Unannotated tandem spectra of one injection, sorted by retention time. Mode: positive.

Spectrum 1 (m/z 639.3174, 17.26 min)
m/z 611.3238 I 100 / m/z 639.3198 I 82 / m/z 369.1812 I 76 / m/z 583.2601 I 28 / m/z 433.1526 I 20 / m/z 377.0901 I 9 / m/z 527.1938 I 8 / m/z 555.2615 I 8 / m/z 181.0255 I 7 / m/z 313.1186 I 7

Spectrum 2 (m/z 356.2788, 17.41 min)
m/z 339.2598 I 100 / m/z 268.2116 I 89 / m/z 338.3251 I 58 / m/z 234.2390 I 16 / m/z 300.2379 I 14 / m/z 311.3616 I 13 / m/z 233.1612 I 13 / m/z 298.3250 I 11 / m/z 320.2920 I 10 / m/z 341.3940 I 7

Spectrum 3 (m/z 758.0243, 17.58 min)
m/z 740.6768 I 100 / m/z 722.5721 I 67 / m/z 741.6708 I 45 / m/z 646.5058 I 41 / m/z 339.9998 I 39 / m/z 645.6536 I 31 / m/z 281.2119 I 22 / m/z 739.9174 I 20 / m/z 671.6209 I 15 / m/z 713.6310 I 14

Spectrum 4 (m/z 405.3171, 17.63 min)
m/z 387.3375 I 100 / m/z 303.2243 I 13 / m/z 347.2242 I 12 / m/z 388.2836 I 11 / m/z 345.2307 I 11 / m/z 375.2934 I 10 / m/z 349.2359 I 9 / m/z 251.1444 I 9 / m/z 390.3829 I 8 / m/z 369.3191 I 8

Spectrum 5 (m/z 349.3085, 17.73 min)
m/z 331.3044 I 100 / m/z 123.0810 I 23 / m/z 109.0860 I 19 / m/z 149.1344 I 18 / m/z 151.1783 I 17 / m/z 291.2125 I 13 / m/z 235.2114 I 12 / m/z 313.2836 I 11 / m/z 95.0936 I 10 / m/z 125.1102 I 10

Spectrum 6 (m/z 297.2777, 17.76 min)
m/z 279.2395 I 100 / m/z 261.2486 I 36 / m/z 251.2312 I 16 / m/z 151.1633 I 16 / m/z 137.1017 I 13 / m/z 241.0763 I 11 / m/z 195.1858 I 9 / m/z 123.1307 I 9 / m/z 109.1126 I 6 / m/z 191.1312 I 6

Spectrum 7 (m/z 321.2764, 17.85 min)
m/z 303.2529 I 100 / m/z 209.1382 I 35 / m/z 265.1568 I 20 / m/z 263.2795 I 14 / m/z 285.2494 I 11 / m/z 237.1708 I 9 / m/z 123.0482 I 9 / m/z 251.2324 I 9 / m/z 275.2381 I 8 / m/z 195.1661 I 8

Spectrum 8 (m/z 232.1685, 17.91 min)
m/z 176.1203 I 100 / m/z 215.2295 I 98 / m/z 174.9992 I 72 / m/z 205.1564 I 59 / m/z 190.2232 I 41 / m/z 204.1989 I 33 / m/z 189.0764 I 28 / m/z 136.1494 I 27 / m/z 110.1349 I 24 / m/z 230.2013 I 23

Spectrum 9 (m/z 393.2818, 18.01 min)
m/z 376.2919 I 100 / m/z 375.3526 I 55 / m/z 271.2288 I 5 / m/z 337.2377 I 5

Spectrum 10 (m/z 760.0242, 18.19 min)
m/z 743.4406 I 100 / m/z 751.9095 I 88 / m/z 730.1134 I 61 / m/z 309.2462 I 31 / m/z 742.5256 I 19 / m/z 647.5117 I 18 / m/z 227.2678 I 13 / m/z 593.3210 I 12 / m/z 648.5945 I 11 / m/z 342.0558 I 9

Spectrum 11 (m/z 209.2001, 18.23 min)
m/z 191.1017 I 100 / m/z 149.0220 I 44 / m/z 166.9974 I 27 / m/z 121.1190 I 9 / m/z 163.1938 I 8 / m/z 139.1026 I 8 / m/z 153.1784 I 8 / m/z 135.0854 I 7 / m/z 165.1413 I 6 / m/z 181.1284 I 5

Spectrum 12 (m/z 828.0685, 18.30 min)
m/z 453.9644 I 100 / m/z 811.0951 I 68 / m/z 339.9923 I 41 / m/z 809.9808 I 7 / m/z 819.2134 I 5 / m/z 759.5815 I 5 / m/z 635.3898 I 5 / m/z 452.5467 I 4

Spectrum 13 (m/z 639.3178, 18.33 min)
m/z 611.3085 I 100 / m/z 583.2634 I 66 / m/z 582.4166 I 12 / m/z 369.1842 I 10 / m/z 621.3605 I 5

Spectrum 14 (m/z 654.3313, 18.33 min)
m/z 636.2902 I 100 / m/z 580.2281 I 92 / m/z 598.2383 I 43 / m/z 524.1665 I 21 / m/z 370.1845 I 18 / m/z 579.2267 I 12 / m/z 542.1769 I 11 / m/z 582.2422 I 9 / m/z 369.1811 I 9 / m/z 597.2366 I 7

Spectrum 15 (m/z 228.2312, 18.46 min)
m/z 211.1930 I 100 / m/z 193.1957 I 100 / m/z 175.2184 I 38 / m/z 210.1938 I 24

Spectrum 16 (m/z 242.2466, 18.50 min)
m/z 242.2467 I 100 / m/z 224.1772 I 14 / m/z 225.2194 I 13 / m/z 207.1722 I 9 / m/z 189.1856 I 5 / m/z 186.1940 I 2 / m/z 201.1953 I 2 / m/z 214.2675 I 1 / m/z 129.1199 I 1 / m/z 125.1188 I 1

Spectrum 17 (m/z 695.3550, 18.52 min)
m/z 686.5120 I 100 / m/z 687.1391 I 40 / m/z 677.7693 I 34 / m/z 678.5174 I 27 / m/z 637.3933 I 11 / m/z 639.4141 I 10 / m/z 309.3384 I 9 / m/z 227.1826 I 9 / m/z 283.2677 I 7 / m/z 519.7469 I 6

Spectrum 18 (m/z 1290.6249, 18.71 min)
m/z 1132.9125 I 100 / m/z 1248.1405 I 65 / m/z 1175.6573 I 44 / m/z 879.4310 I 38 / m/z 1243.7759 I 36 / m/z 1229.7153 I 34 / m/z 1148.8746 I 33 / m/z 1153.3721 I 30 / m/z 747.6794 I 30 / m/z 1227.8905 I 27

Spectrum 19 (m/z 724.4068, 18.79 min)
m/z 707.5443 I 100 / m/z 706.5006 I 67 / m/z 661.5579 I 50 / m/z 637.8629 I 42 / m/z 715.8975 I 39 / m/z 638.5114 I 34 / m/z 694.7094 I 33 / m/z 441.3337 I 27 / m/z 689.6896 I 23 / m/z 633.6313 I 21

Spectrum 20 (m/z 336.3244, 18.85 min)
m/z 336.3228 I 100 / m/z 319.2982 I 94 / m/z 301.2878 I 61 / m/z 95.0849 I 21 / m/z 109.1006 I 20 / m/z 123.1164 I 18 / m/z 135.1164 I 12 / m/z 121.1008 I 11 / m/z 97.1006 I 11 / m/z 163.0148 I 11

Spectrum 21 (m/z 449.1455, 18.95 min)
m/z 431.3835 I 100 / m/z 393.1498 I 32 / m/z 440.4551 I 19 / m/z 413.4426 I 14 / m/z 391.3413 I 10 / m/z 255.2349 I 10 / m/z 403.3318 I 9 / m/z 430.4807 I 8 / m/z 432.2450 I 7 / m/z 337.2746 I 6

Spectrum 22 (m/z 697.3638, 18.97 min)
m/z 639.3932 I 100 / m/z 637.3864 I 20 / m/z 680.4421 I 16 / m/z 591.2745 I 14 / m/z 323.4005 I 10 / m/z 679.5853 I 9 / m/z 638.4875 I 6 / m/z 610.5897 I 5 / m/z 688.4264 I 5 / m/z 689.1642 I 5

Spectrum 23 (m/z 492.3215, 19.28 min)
m/z 281.2461 I 100 / m/z 380.2745 I 49 / m/z 433.2714 I 49 / m/z 339.7644 I 40 / m/z 347.2880 I 34 / m/z 272.9064 I 34 / m/z 379.2689 I 34 / m/z 111.0801 I 34 / m/z 97.0646 I 33 / m/z 382.9582 I 32

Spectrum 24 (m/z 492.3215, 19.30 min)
m/z 475.3204 I 100 / m/z 474.4956 I 28 / m/z 447.0900 I 6

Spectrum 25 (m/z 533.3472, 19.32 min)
m/z 515.3667 I 100 / m/z 421.3133 I 53 / m/z 516.3697 I 40 / m/z 392.3148 I 37 / m/z 524.8177 I 32 / m/z 255.2757 I 28 / m/z 475.2992 I 24 / m/z 477.2826 I 23 / m/z 497.3210 I 18 / m/z 473.4192 I 13

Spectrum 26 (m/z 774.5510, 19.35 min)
m/z 757.5476 I 100 / m/z 255.2169 I 42 / m/z 756.7530 I 13 / m/z 774.5443 I 7 / m/z 765.8152 I 6 / m/z 309.1522 I 5

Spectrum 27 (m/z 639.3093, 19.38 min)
m/z 583.2471 I 100 / m/z 527.1850 I 29 / m/z 582.2439 I 21 / m/z 639.3133 I 20 / m/z 369.1812 I 14 / m/z 526.1823 I 13 / m/z 611.3245 I 11 / m/z 394.0884 I 7 / m/z 395.0907 I 7 / m/z 393.0852 I 4

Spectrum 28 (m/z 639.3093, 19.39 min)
m/z 583.2703 I 100 / m/z 582.4061 I 23 / m/z 611.3503 I 20

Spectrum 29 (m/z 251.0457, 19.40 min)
m/z 233.1469 I 100 / m/z 167.1505 I 20 / m/z 125.1193 I 9 / m/z 149.1557 I 9 / m/z 193.1494 I 9 / m/z 181.1645 I 8 / m/z 137.1426 I 7 / m/z 111.1180 I 7 / m/z 177.1932 I 7 / m/z 195.1677 I 6

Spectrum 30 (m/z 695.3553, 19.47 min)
m/z 686.6486 I 100 / m/z 677.7149 I 22 / m/z 678.5227 I 9 / m/z 639.4226 I 7 / m/z 637.4536 I 6

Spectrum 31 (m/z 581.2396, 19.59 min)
m/z 581.2418 I 100 / m/z 525.1796 I 94 / m/z 393.0858 I 47 / m/z 337.0232 I 32 / m/z 469.1172 I 22 / m/z 526.1829 I 12 / m/z 239.0465 I 6 / m/z 147.1167 I 6

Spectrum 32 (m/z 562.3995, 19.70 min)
m/z 283.2622 I 100 / m/z 133.0847 I 17 / m/z 562.3964 I 12 / m/z 123.1153 I 9 / m/z 364.1723 I 8 / m/z 175.0782 I 7 / m/z 400.0214 I 7 / m/z 165.9247 I 7 / m/z 363.1681 I 7 / m/z 121.1006 I 7

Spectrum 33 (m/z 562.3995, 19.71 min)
m/z 553.9797 I 100 / m/z 544.4927 I 17 / m/z 283.2566 I 15 / m/z 450.4085 I 8 / m/z 475.3343 I 8 / m/z 545.3492 I 7 / m/z 499.3107 I 7 / m/z 495.9952 I 6 / m/z 476.3283 I 6 / m/z 231.1530 I 6

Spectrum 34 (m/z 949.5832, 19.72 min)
m/z 475.2802 I 100 / m/z 363.2673 I 57 / m/z 419.2718 I 50 / m/z 307.1267 I 13 / m/z 251.0691 I 8

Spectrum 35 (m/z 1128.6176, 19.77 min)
m/z 654.3606 I 100 / m/z 1093.6731 I 75 / m/z 1110.7280 I 53 / m/z 632.6241 I 47 / m/z 597.2391 I 37 / m/z 1111.7466 I 34 / m/z 1065.6046 I 30 / m/z 687.5162 I 27 / m/z 1051.6315 I 25 / m/z 363.1437 I 24

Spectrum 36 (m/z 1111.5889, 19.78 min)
m/z 363.1707 I 100 / m/z 581.2407 I 57 / m/z 307.1083 I 31 / m/z 419.2334 I 23 / m/z 637.3035 I 19 / m/z 525.1785 I 13 / m/z 251.0460 I 9

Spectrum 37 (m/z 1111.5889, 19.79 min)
m/z 637.3163 I 100 / m/z 475.2194 I 44 / m/z 363.1478 I 27 / m/z 419.1953 I 25 / m/z 581.2238 I 22 / m/z 250.9987 I 10 / m/z 307.0739 I 8

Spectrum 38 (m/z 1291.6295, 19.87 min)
m/z 1141.7928 I 100 / m/z 1274.6465 I 100 / m/z 1273.8356 I 94 / m/z 1188.7249 I 74 / m/z 815.5482 I 70 / m/z 1168.8899 I 68 / m/z 637.5415 I 67 / m/z 525.2911 I 65 / m/z 1007.7015 I 64 / m/z 1257.1290 I 57

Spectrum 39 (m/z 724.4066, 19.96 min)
m/z 184.0727 I 100 / m/z 227.1989 I 36 / m/z 309.2780 I 33 / m/z 133.0862 I 28 / m/z 255.2281 I 26 / m/z 116.9978 I 22 / m/z 160.8555 I 21 / m/z 283.2626 I 21 / m/z 602.5695 I 19 / m/z 102.1266 I 19

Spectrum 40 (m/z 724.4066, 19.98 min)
m/z 707.5889 I 100 / m/z 706.5097 I 67 / m/z 715.7728 I 67 / m/z 661.3750 I 41 / m/z 638.4626 I 39 / m/z 666.6736 I 36 / m/z 637.4089 I 27 / m/z 615.5731 I 27 / m/z 689.6169 I 27 / m/z 694.4855 I 22

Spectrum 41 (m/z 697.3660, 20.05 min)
m/z 639.2698 I 100 / m/z 680.3623 I 17 / m/z 637.3426 I 11 / m/z 679.4236 I 9 / m/z 610.3863 I 6

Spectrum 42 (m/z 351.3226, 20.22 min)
m/z 333.3221 I 100 / m/z 239.1861 I 82 / m/z 295.3074 I 16 / m/z 293.3366 I 10 / m/z 335.3365 I 10 / m/z 127.1382 I 10 / m/z 149.0607 I 7 / m/z 323.3220 I 6 / m/z 334.3647 I 6 / m/z 229.1938 I 6

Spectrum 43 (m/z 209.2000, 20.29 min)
m/z 191.1069 I 100 / m/z 149.0023 I 57 / m/z 167.0489 I 37 / m/z 151.1462 I 10 / m/z 139.1617 I 9 / m/z 135.1272 I 7 / m/z 109.1507 I 6 / m/z 181.2304 I 5 / m/z 95.1173 I 5 / m/z 121.1446 I 4

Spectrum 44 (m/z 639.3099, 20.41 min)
m/z 583.2474 I 100 / m/z 527.1851 I 30 / m/z 639.3130 I 24 / m/z 582.2440 I 21 / m/z 369.1813 I 14 / m/z 526.1824 I 13 / m/z 611.3242 I 12 / m/z 394.0883 I 8 / m/z 395.0903 I 7 / m/z 393.0849 I 4

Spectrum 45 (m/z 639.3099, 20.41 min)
m/z 583.3052 I 100 / m/z 582.5215 I 28 / m/z 611.3683 I 22

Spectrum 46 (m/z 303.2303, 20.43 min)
m/z 201.1335 I 100 / m/z 285.2455 I 73 / m/z 219.1010 I 21 / m/z 191.0612 I 20 / m/z 149.1007 I 20 / m/z 247.0331 I 16 / m/z 177.1237 I 15 / m/z 233.1700 I 14 / m/z 163.1342 I 8 / m/z 205.1537 I 8

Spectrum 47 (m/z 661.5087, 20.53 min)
m/z 549.4257 I 100 / m/z 522.4482 I 53 / m/z 474.4486 I 35 / m/z 508.3982 I 30 / m/z 603.5525 I 23 / m/z 643.6263 I 21 / m/z 556.5663 I 17 / m/z 652.7741 I 14 / m/z 644.6271 I 13 / m/z 475.5149 I 12

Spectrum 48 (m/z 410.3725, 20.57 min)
m/z 392.3656 I 100 / m/z 352.3519 I 42 / m/z 393.3683 I 41 / m/z 369.2473 I 18 / m/z 364.3792 I 12 / m/z 365.3611 I 11 / m/z 354.2634 I 9 / m/z 374.2997 I 8 / m/z 350.3380 I 8 / m/z 288.3338 I 7

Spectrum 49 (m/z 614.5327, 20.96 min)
m/z 502.4544 I 100 / m/z 475.4006 I 44 / m/z 503.4429 I 20 / m/z 460.4306 I 12 / m/z 597.4550 I 11 / m/z 501.5768 I 11 / m/z 476.3682 I 6 / m/z 140.1245 I 4

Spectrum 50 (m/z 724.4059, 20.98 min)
m/z 707.4113 I 100 / m/z 706.5082 I 76 / m/z 715.8248 I 61 / m/z 661.4968 I 40 / m/z 638.3356 I 34 / m/z 666.4935 I 23 / m/z 588.4963 I 21 / m/z 679.4351 I 20 / m/z 705.5825 I 20 / m/z 539.4172 I 17

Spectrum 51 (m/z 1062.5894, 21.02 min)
m/z 1045.7200 I 100 / m/z 283.2628 I 25 / m/z 1002.8024 I 10

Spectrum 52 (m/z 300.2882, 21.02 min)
m/z 283.2623 I 100 / m/z 300.2913 I 89 / m/z 282.2783 I 84 / m/z 282.3147 I 28 / m/z 140.1429 I 21 / m/z 95.0850 I 16 / m/z 109.1007 I 15 / m/z 272.2945 I 10 / m/z 263.7328 I 9 / m/z 239.2369 I 9

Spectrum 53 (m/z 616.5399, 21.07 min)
m/z 503.4548 I 100 / m/z 504.4050 I 45 / m/z 502.5299 I 29 / m/z 476.4109 I 24 / m/z 477.3789 I 12 / m/z 461.4508 I 8 / m/z 475.4352 I 5

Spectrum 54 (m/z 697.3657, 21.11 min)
m/z 639.3198 I 100 / m/z 680.4585 I 13 / m/z 637.4434 I 8 / m/z 679.3940 I 8 / m/z 323.3896 I 7 / m/z 610.5439 I 5

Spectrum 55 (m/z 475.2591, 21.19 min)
m/z 419.1974 I 100 / m/z 363.1349 I 76 / m/z 401.1862 I 62 / m/z 345.1238 I 48 / m/z 307.0721 I 18 / m/z 363.2731 I 12 / m/z 289.0613 I 11 / m/z 321.2755 I 4

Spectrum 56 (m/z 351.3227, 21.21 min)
m/z 333.3123 I 100 / m/z 239.2058 I 60 / m/z 315.3686 I 13 / m/z 127.0681 I 11 / m/z 191.1679 I 11 / m/z 335.2790 I 11 / m/z 293.3109 I 9 / m/z 295.1057 I 7 / m/z 149.1190 I 7 / m/z 123.1629 I 6

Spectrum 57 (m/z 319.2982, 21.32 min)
m/z 301.2905 I 100 / m/z 263.2065 I 13 / m/z 151.1481 I 12 / m/z 123.1328 I 11 / m/z 137.0991 I 8 / m/z 149.1382 I 8 / m/z 165.1755 I 7 / m/z 235.2442 I 7 / m/z 179.1558 I 7 / m/z 205.2614 I 6

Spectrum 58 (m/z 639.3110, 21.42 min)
m/z 583.2474 I 100 / m/z 527.1853 I 30 / m/z 369.1812 I 25 / m/z 639.3128 I 23 / m/z 611.3248 I 21 / m/z 582.2440 I 20 / m/z 526.1824 I 14 / m/z 394.0883 I 7 / m/z 395.0904 I 6 / m/z 433.1524 I 6

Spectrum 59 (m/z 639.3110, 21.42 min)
m/z 583.2641 I 100 / m/z 611.3281 I 35 / m/z 582.4235 I 25

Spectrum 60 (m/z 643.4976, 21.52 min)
m/z 531.3649 I 100 / m/z 557.4552 I 32 / m/z 490.3856 I 13 / m/z 613.5035 I 12 / m/z 445.3290 I 10 / m/z 378.2421 I 9 / m/z 587.5554 I 7 / m/z 475.3180 I 6 / m/z 501.3967 I 5 / m/z 625.4805 I 5

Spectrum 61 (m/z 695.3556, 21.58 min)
m/z 686.7374 I 100 / m/z 678.6404 I 30 / m/z 677.7411 I 30 / m/z 639.3043 I 19 / m/z 283.3201 I 13 / m/z 635.4825 I 11 / m/z 184.0621 I 8 / m/z 637.3789 I 8 / m/z 308.3290 I 8 / m/z 532.9913 I 7

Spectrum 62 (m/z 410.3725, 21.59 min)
m/z 392.3516 I 100 / m/z 352.3189 I 51 / m/z 393.3177 I 27 / m/z 374.4342 I 13 / m/z 354.3917 I 12 / m/z 391.3614 I 12 / m/z 369.1366 I 10 / m/z 337.2915 I 9 / m/z 336.3253 I 9 / m/z 364.3591 I 9

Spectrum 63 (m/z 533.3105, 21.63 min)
m/z 524.8519 I 100 / m/z 497.4325 I 58 / m/z 515.4534 I 33 / m/z 421.3385 I 23 / m/z 309.2885 I 16 / m/z 392.3458 I 10 / m/z 516.4813 I 8 / m/z 525.4923 I 7 / m/z 475.4040 I 5 / m/z 474.4371 I 4

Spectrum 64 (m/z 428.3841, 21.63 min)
m/z 309.2776 I 100 / m/z 372.2241 I 9 / m/z 325.3275 I 4

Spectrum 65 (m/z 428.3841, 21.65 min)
m/z 341.0474 I 100 / m/z 309.2938 I 93 / m/z 411.2827 I 50 / m/z 410.3697 I 40 / m/z 383.3228 I 32 / m/z 365.3049 I 29 / m/z 358.9244 I 20 / m/z 372.2489 I 17 / m/z 325.3054 I 15 / m/z 393.3734 I 14

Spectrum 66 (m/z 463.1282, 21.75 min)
m/z 445.3916 I 100 / m/z 351.3126 I 57 / m/z 407.2320 I 39 / m/z 444.4101 I 14 / m/z 309.2770 I 13 / m/z 405.3534 I 11 / m/z 427.4109 I 9 / m/z 446.2726 I 9 / m/z 389.3847 I 8 / m/z 454.2396 I 8

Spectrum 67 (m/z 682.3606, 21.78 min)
m/z 581.2408 I 100 / m/z 637.3036 I 51 / m/z 525.1781 I 16

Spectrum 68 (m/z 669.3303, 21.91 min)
m/z 613.2661 I 100 / m/z 669.3284 I 84 / m/z 369.1811 I 41 / m/z 557.2043 I 19

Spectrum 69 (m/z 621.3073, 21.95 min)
m/z 565.3658 I 100 / m/z 566.3524 I 19 / m/z 353.2450 I 6 / m/z 612.1791 I 5 / m/z 613.0745 I 4 / m/z 508.5365 I 4

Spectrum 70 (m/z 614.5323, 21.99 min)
m/z 502.4821 I 100 / m/z 475.4562 I 29 / m/z 501.6121 I 9 / m/z 460.4807 I 9 / m/z 503.4574 I 7 / m/z 140.1600 I 4

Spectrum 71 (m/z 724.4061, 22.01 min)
m/z 707.6356 I 100 / m/z 706.7466 I 96 / m/z 715.8369 I 88 / m/z 638.4351 I 62 / m/z 666.5854 I 50 / m/z 661.5230 I 46 / m/z 637.4793 I 36 / m/z 690.5938 I 33 / m/z 660.8558 I 30 / m/z 689.7191 I 28

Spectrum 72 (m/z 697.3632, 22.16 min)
m/z 680.4547 I 100 / m/z 637.4459 I 95 / m/z 679.6799 I 93 / m/z 639.3860 I 93 / m/z 323.2547 I 56 / m/z 283.2567 I 48 / m/z 610.4483 I 42 / m/z 638.4739 I 24 / m/z 340.0658 I 22 / m/z 688.7146 I 21

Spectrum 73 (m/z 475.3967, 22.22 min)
m/z 419.2307 I 100 / m/z 363.3160 I 45 / m/z 460.4229 I 11 / m/z 321.3194 I 11 / m/z 364.3186 I 6 / m/z 457.3530 I 6

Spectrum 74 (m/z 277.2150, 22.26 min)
m/z 259.2475 I 100 / m/z 175.1188 I 74 / m/z 203.1811 I 42 / m/z 151.1184 I 40 / m/z 135.0945 I 31 / m/z 165.1228 I 29 / m/z 161.1174 I 29 / m/z 149.1604 I 26 / m/z 137.1463 I 25 / m/z 221.2379 I 20

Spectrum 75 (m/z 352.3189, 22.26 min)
m/z 335.2931 I 100 / m/z 95.0849 I 37 / m/z 317.2828 I 31 / m/z 109.1006 I 30 / m/z 307.2984 I 24 / m/z 123.1163 I 20 / m/z 239.1968 I 20 / m/z 149.1320 I 15 / m/z 127.0722 I 14 / m/z 121.1004 I 11

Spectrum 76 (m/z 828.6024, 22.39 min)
m/z 811.5592 I 100 / m/z 309.2936 I 43

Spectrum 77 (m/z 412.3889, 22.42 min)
m/z 394.3806 I 100 / m/z 395.3525 I 55 / m/z 352.3412 I 52 / m/z 376.3419 I 48 / m/z 364.3527 I 47 / m/z 239.0126 I 40 / m/z 141.1512 I 37 / m/z 356.3174 I 29 / m/z 159.0921 I 26 / m/z 227.1367 I 21

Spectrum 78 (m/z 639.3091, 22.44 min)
m/z 583.2473 I 100 / m/z 527.1849 I 30 / m/z 582.2441 I 23 / m/z 639.3112 I 17 / m/z 526.1821 I 14 / m/z 394.0883 I 8 / m/z 369.1815 I 7 / m/z 395.0905 I 6 / m/z 611.3239 I 5 / m/z 393.0850 I 4

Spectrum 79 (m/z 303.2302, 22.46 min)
m/z 201.1102 I 100 / m/z 285.2756 I 22 / m/z 219.0982 I 14 / m/z 191.0925 I 12 / m/z 233.2442 I 8 / m/z 149.0652 I 6 / m/z 177.1249 I 6 / m/z 247.1344 I 5

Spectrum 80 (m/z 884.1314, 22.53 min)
m/z 510.1314 I 100 / m/z 528.0939 I 32 / m/z 340.0085 I 17 / m/z 867.2168 I 12 / m/z 854.3184 I 5

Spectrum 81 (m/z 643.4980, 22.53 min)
m/z 445.3143 I 100 / m/z 557.4389 I 31 / m/z 531.3741 I 30 / m/z 643.4996 I 27 / m/z 489.3769 I 25 / m/z 377.2524 I 21 / m/z 140.1066 I 19 / m/z 475.3122 I 11 / m/z 378.2599 I 8 / m/z 501.3768 I 7

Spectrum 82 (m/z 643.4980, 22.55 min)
m/z 531.4163 I 100 / m/z 557.4798 I 40 / m/z 613.5688 I 15 / m/z 490.4477 I 15 / m/z 445.3880 I 12 / m/z 643.4962 I 12 / m/z 378.2864 I 9 / m/z 587.4467 I 9 / m/z 475.3700 I 7 / m/z 625.5640 I 6

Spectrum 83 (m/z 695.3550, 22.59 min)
m/z 678.6174 I 100 / m/z 687.1326 I 69 / m/z 635.5259 I 47 / m/z 677.6703 I 40 / m/z 686.4817 I 36 / m/z 639.4489 I 20 / m/z 637.3878 I 13 / m/z 659.3041 I 11 / m/z 665.6016 I 10 / m/z 283.2295 I 8

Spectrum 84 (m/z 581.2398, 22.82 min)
m/z 581.2418 I 100 / m/z 525.1796 I 90 / m/z 393.0858 I 47 / m/z 337.0232 I 32 / m/z 469.1172 I 21 / m/z 526.1830 I 11 / m/z 239.0466 I 6 / m/z 147.1167 I 5

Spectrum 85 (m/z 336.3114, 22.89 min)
m/z 224.1926 I 100 / m/z 319.2873 I 77 / m/z 301.3190 I 27 / m/z 112.0632 I 24 / m/z 318.2983 I 14 / m/z 163.1017 I 5

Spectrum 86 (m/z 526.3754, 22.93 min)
m/z 470.1194 I 100 / m/z 239.0460 I 43 / m/z 240.0495 I 33 / m/z 414.0568 I 21 / m/z 469.1165 I 20 / m/z 141.0695 I 16 / m/z 227.0462 I 15 / m/z 184.0728 I 14 / m/z 142.0728 I 12 / m/z 413.0535 I 11

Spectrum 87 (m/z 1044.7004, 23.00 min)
m/z 1028.8344 I 100 / m/z 309.2898 I 28 / m/z 310.2928 I 18 / m/z 1028.2061 I 16

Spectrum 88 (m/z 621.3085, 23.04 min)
m/z 565.3149 I 100 / m/z 566.3065 I 20 / m/z 353.2160 I 9 / m/z 603.5132 I 6

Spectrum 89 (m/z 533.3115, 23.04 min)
m/z 309.2776 I 100 / m/z 133.0855 I 30 / m/z 421.3136 I 12 / m/z 392.3227 I 12 / m/z 177.1115 I 10 / m/z 420.3024 I 7

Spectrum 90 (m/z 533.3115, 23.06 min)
m/z 524.8757 I 100 / m/z 515.4413 I 17 / m/z 309.3185 I 14 / m/z 421.3702 I 10 / m/z 392.3268 I 7 / m/z 420.3707 I 7

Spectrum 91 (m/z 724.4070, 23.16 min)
m/z 707.5486 I 100 / m/z 715.5613 I 84 / m/z 706.4793 I 52 / m/z 716.2496 I 51 / m/z 638.4084 I 48 / m/z 309.3117 I 43 / m/z 666.6130 I 32 / m/z 689.6667 I 31 / m/z 664.5054 I 24 / m/z 679.6718 I 23

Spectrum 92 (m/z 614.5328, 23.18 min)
m/z 502.4903 I 100 / m/z 475.4737 I 30 / m/z 596.5442 I 30 / m/z 501.7560 I 14 / m/z 460.4780 I 10 / m/z 503.4695 I 6 / m/z 597.5069 I 6

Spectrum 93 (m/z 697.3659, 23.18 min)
m/z 309.2774 I 100 / m/z 310.2810 I 83 / m/z 133.0854 I 11

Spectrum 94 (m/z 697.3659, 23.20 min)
m/z 680.4847 I 100 / m/z 679.4709 I 50 / m/z 309.2400 I 29 / m/z 310.2360 I 21 / m/z 637.2876 I 8 / m/z 639.4336 I 6 / m/z 610.3737 I 5 / m/z 323.3676 I 4

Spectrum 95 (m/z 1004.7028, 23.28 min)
m/z 987.6827 I 100 / m/z 309.2437 I 47 / m/z 353.2731 I 7 / m/z 441.2915 I 6 / m/z 679.4455 I 4

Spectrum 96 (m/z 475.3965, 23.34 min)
m/z 419.2317 I 100 / m/z 363.2813 I 49 / m/z 321.3137 I 14 / m/z 460.3958 I 13 / m/z 364.2729 I 8 / m/z 457.3848 I 5 / m/z 403.3895 I 4

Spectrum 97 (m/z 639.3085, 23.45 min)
m/z 583.2464 I 100 / m/z 527.1841 I 30 / m/z 582.2435 I 21 / m/z 639.3090 I 16 / m/z 526.1818 I 14 / m/z 394.0883 I 8 / m/z 395.0899 I 7 / m/z 393.0849 I 4

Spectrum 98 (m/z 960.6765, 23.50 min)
m/z 943.6480 I 100 / m/z 309.2897 I 48 / m/z 353.2955 I 7 / m/z 441.2914 I 5

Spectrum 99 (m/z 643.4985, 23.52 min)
m/z 445.3141 I 100 / m/z 557.4386 I 68 / m/z 643.4981 I 41 / m/z 475.3118 I 33 / m/z 531.3737 I 30 / m/z 378.2599 I 21 / m/z 140.1065 I 18 / m/z 501.3768 I 14 / m/z 489.3769 I 13 / m/z 490.3835 I 10

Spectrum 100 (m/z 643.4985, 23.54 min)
m/z 531.3266 I 100 / m/z 557.4516 I 84 / m/z 490.3842 I 42 / m/z 626.4770 I 36 / m/z 613.5042 I 35 / m/z 587.4193 I 23 / m/z 378.2449 I 20 / m/z 475.3097 I 19 / m/z 445.2870 I 11 / m/z 625.5145 I 11

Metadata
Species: Homo sapiens
MS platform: LTQ Orbitrap Velos
Treatment: mock infection
Material: primary human microvascular endothelial cells
Method: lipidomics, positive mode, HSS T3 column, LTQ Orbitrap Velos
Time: 48 h
Extract: MPLEx chloroform phase (lipids)
Project: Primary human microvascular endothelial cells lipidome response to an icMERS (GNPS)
